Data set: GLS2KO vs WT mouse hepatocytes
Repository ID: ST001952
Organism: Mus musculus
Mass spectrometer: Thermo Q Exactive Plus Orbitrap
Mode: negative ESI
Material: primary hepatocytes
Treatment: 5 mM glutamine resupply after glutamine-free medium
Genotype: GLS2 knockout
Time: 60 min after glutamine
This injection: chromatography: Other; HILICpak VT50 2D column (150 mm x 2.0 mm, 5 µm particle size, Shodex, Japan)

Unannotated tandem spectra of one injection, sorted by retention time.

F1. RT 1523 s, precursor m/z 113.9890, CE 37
51.253 [87%] 72.328 [94%] 82.059 [85%] 93.510 [100%].

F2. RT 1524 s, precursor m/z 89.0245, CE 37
63.438 [59%] 72.573 [100%] 75.673 [46%] 83.435 [52%].

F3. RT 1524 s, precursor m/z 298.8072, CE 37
58.202 [24%] 67.192 [21%] 68.565 [20%] 71.999 [23%] 72.608 [24%] 78.682 [24%] 80.148 [26%] 82.168 [22%] 110.736 [24%] 126.905 [100%].

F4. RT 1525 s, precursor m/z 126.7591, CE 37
126.905 [100%].

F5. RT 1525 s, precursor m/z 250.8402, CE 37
100.946 [100%] 126.905 [11%] 250.840 [17%].

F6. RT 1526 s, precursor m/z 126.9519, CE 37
126.905 [100%] 127.049 [1%].

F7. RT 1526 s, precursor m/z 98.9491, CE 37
82.954 [4%] 98.949 [100%].

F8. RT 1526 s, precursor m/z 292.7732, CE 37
64.971 [2%] 72.954 [2%] 74.881 [2%] 126.905 [100%] 292.774 [31%].

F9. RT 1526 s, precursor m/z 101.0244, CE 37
84.951 [100%].

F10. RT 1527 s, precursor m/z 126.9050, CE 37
126.905 [100%].

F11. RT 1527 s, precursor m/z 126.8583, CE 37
126.905 [100%].

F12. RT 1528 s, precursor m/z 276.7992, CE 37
71.045 [1%] 126.905 [100%] 276.800 [83%].

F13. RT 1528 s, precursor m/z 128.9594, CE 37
52.856 [77%] 62.935 [84%] 85.030 [100%] 92.762 [88%] 94.409 [81%].

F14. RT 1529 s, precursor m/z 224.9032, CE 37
64.023 [1%] 126.905 [100%] 224.904 [1%].

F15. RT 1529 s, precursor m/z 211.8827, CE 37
66.649 [3%] 67.589 [2%] 121.641 [3%] 126.905 [100%] 192.315 [3%] 211.883 [6%].

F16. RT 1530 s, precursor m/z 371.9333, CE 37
126.905 [100%].

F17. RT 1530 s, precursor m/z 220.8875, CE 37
75.536 [3%] 98.949 [100%] 148.684 [4%] 192.776 [4%].

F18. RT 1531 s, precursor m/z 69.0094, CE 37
50.237 [3%] 56.052 [3%] 67.040 [4%] 69.009 [100%].

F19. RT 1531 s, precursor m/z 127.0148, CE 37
126.905 [100%] 127.051 [1%].

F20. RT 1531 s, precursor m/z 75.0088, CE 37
72.993 [7%] 75.009 [100%].

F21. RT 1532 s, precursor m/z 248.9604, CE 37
98.949 [100%] 112.986 [3%] 126.905 [10%].

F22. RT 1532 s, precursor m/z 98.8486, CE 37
82.954 [100%].

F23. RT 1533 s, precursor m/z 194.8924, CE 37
126.905 [100%] 194.892 [5%].

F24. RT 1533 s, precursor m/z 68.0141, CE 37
50.003 [99%] 65.998 [4%] 68.014 [100%].

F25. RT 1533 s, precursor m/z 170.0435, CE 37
102.056 [100%] 120.056 [6%] 147.826 [5%].

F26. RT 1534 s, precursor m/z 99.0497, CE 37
82.954 [100%].

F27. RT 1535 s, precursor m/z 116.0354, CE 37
65.014 [12%] 68.081 [8%] 71.941 [16%] 89.015 [100%].

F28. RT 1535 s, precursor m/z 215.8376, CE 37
89.898 [5%] 126.905 [49%] 181.918 [6%] 215.838 [100%].

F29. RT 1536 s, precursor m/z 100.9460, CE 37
84.951 [4%] 100.946 [100%].

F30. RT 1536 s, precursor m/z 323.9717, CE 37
57.914 [2%] 102.056 [4%] 119.938 [3%] 126.905 [100%] 251.949 [4%].

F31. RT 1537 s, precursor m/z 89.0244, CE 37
54.110 [6%] 57.116 [6%] 76.060 [6%] 89.025 [100%].

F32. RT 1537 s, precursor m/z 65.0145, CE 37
54.077 [1%] 65.014 [100%].

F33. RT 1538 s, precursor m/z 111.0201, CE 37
54.465 [62%] 64.019 [100%] 64.490 [57%] 72.363 [87%] 92.872 [71%].

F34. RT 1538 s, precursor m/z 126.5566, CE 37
126.905 [100%] 127.049 [1%].

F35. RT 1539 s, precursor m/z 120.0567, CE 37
55.917 [9%] 64.919 [9%] 65.072 [9%] 120.057 [100%].

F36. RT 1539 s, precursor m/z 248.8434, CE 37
98.949 [100%] 112.986 [2%] 126.905 [10%] 248.843 [16%].

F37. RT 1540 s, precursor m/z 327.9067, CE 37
126.905 [100%] 254.818 [1%].

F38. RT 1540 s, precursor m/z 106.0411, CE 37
61.159 [6%] 65.015 [11%] 70.846 [32%] 106.041 [100%].

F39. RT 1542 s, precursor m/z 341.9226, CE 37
72.356 [2%] 87.935 [2%] 92.606 [1%] 94.525 [1%] 126.905 [100%] 173.564 [1%] 178.354 [1%] 179.739 [1%] 259.531 [1%] 283.186 [1%].

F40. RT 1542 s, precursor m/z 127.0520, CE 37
126.905 [100%] 127.048 [1%].
